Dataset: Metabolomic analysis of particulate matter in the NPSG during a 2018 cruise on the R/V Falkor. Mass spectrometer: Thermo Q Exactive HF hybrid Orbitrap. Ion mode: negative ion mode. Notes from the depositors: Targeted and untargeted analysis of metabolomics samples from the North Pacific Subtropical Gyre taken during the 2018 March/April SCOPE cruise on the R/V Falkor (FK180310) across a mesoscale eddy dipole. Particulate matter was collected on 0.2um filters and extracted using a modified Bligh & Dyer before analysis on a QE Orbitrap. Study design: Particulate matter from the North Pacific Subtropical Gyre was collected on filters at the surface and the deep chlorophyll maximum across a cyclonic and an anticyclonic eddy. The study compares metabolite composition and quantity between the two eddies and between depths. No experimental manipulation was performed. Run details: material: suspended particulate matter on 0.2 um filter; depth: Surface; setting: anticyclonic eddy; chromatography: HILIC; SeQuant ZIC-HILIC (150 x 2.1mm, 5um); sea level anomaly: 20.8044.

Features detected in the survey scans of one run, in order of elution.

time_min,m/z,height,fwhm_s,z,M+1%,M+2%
18.05,96.056,1.6e5,15,-,-,-
18.05,256.947,1.2e5,74,-,-,-
18.05,95.979,1.1e5,16,-,-,-
18.07,61.998,1.9e5,6,-,-,-
18.08,114.935,2.5e5,29,-,-,-
18.08,174.940,1.2e5,17,-,-,-
18.08,94.992,9.8e4,7,-,-,-
18.08,171.138,8.8e4,8,-,-,-
18.08,134.960,7.3e4,9,-,-,-
18.10,60.956,2.6e5,16,-,-,-
18.10,61.009,1.7e5,4,-,-,-
18.10,133.059,1.3e5,19,-,-,-
18.10,198.956,8.9e4,16,-,-,-
18.13,162.067,3.5e5,5,-,-,-
18.13,60.974,1.5e5,20,-,-,-
18.13,178.062,1.3e5,15,-,-,-
18.13,84.019,1.1e5,8,-,-,-
18.14,107.024,5.2e5,6,-,-,-
18.14,94.029,1.5e5,15,-,-,-
18.14,134.071,1.3e5,28,-,-,-
18.14,157.015,8.3e4,25,-,-,-
18.16,61.005,1.3e5,6,-,-,-
18.16,143.070,1.0e5,6,-,-,-
18.16,128.034,7.9e4,8,-,-,-
18.17,89.013,1.5e5,5,-,-,-
18.19,149.962,1.4e5,29,-,-,-
18.19,94.963,1.1e5,22,-,-,-
18.20,94.913,1.8e5,46,-,-,-
18.23,60.967,6.0e5,4,-,-,-
18.23,60.870,5.4e5,7,-,-,-
18.23,61.036,2.0e5,18,-,-,-
18.23,272.925,8.5e4,17,-,-,-
18.25,60.957,2.3e5,29,-,-,-
18.26,150.959,1.4e5,36,-,-,-
18.29,66.009,6.3e5,5,-,-,-
18.29,65.997,5.8e5,6,-,-,-
18.29,159.067,5.7e5,9,-,-,-
18.29,175.062,4.8e5,9,-,-,-
18.29,90.009,3.9e5,6,-,-,-
18.29,178.062,2.2e5,12,-,-,-
18.29,114.019,2.1e5,19,-,-,-
18.29,120.019,1.9e5,14,-,-,-
18.29,150.030,1.9e5,18,-,-,-
18.29,140.046,1.8e5,21,-,-,-
18.29,139.050,1.7e5,8,-,-,-
18.29,96.056,1.7e5,9,-,-,-
18.29,216.089,1.7e5,17,-,-,-
18.29,67.029,1.6e5,6,-,-,-
18.29,94.004,1.5e5,8,-,-,-
18.29,135.055,1.5e5,11,-,-,-
18.29,127.050,1.5e5,8,-,-,-
18.29,104.024,1.5e5,12,-,-,-
18.29,158.046,1.4e5,8,-,-,-
18.29,108.056,1.3e5,12,-,-,-
18.29,98.035,1.1e5,15,-,-,-
18.29,213.073,1.1e5,15,-,-,-
18.29,92.032,1.0e5,5,-,-,-
18.29,151.050,9.7e4,7,-,-,-
18.31,60.975,1.5e5,16,-,-,-
18.33,69.008,2.3e5,17,-,-,-
18.33,84.008,1.5e5,32,-,-,-
18.33,171.138,1.2e5,9,-,-,-
18.34,86.024,4.3e5,20,-,-,-
18.34,227.342,1.9e5,14,-,-,-
18.34,119.060,1.0e5,7,-,-,-
18.36,60.870,4.9e5,6,-,-,-
18.36,95.979,1.3e5,31,-,-,-
18.36,257.922,8.6e4,10,-,-,-
18.37,61.027,3.0e5,37,-,-,-
18.37,190.073,1.6e5,9,-,-,-
18.37,117.019,9.3e4,9,-,-,-
18.37,141.965,7.9e4,8,-,-,-
18.39,191.057,1.2e5,17,-,-,-
18.39,259.119,9.1e4,17,-,-,-
18.40,215.093,1.4e5,28,-,-,-
18.42,94.963,1.1e5,6,-,-,-
18.45,61.010,1.5e5,8,-,-,-
18.46,108.019,4.8e5,4,-,-,-
18.46,152.046,3.1e5,6,-,-,-
18.46,61.027,2.4e5,22,-,-,-
18.46,114.019,2.2e5,28,-,-,-
18.46,60.974,1.5e5,12,-,-,-
18.46,61.004,1.5e5,15,-,-,-
18.49,200.094,8.6e4,7,-,-,-
18.51,227.340,1.8e5,20,-,-,-
18.51,127.039,1.2e5,23,-,-,-
18.52,101.023,1.1e5,18,-,-,-
18.55,133.051,5.1e5,20,-,-,-
18.55,219.175,4.0e5,431,-,-,-
18.55,147.067,3.6e5,5,-,-,-
18.55,189.078,3.5e5,6,-,-,-
18.55,123.019,1.6e5,17,-,-,-
18.55,137.940,8.6e4,9,-,-,-
18.57,65.997,6.6e5,6,-,-,-
18.57,107.024,6.5e5,6,-,-,-
18.57,95.024,5.5e5,10,-,-,-
18.57,111.055,4.3e5,6,-,-,-
18.57,93.008,3.5e5,17,-,-,-
18.57,94.004,2.9e5,6,-,-,-
18.57,113.035,2.6e5,23,-,-,-
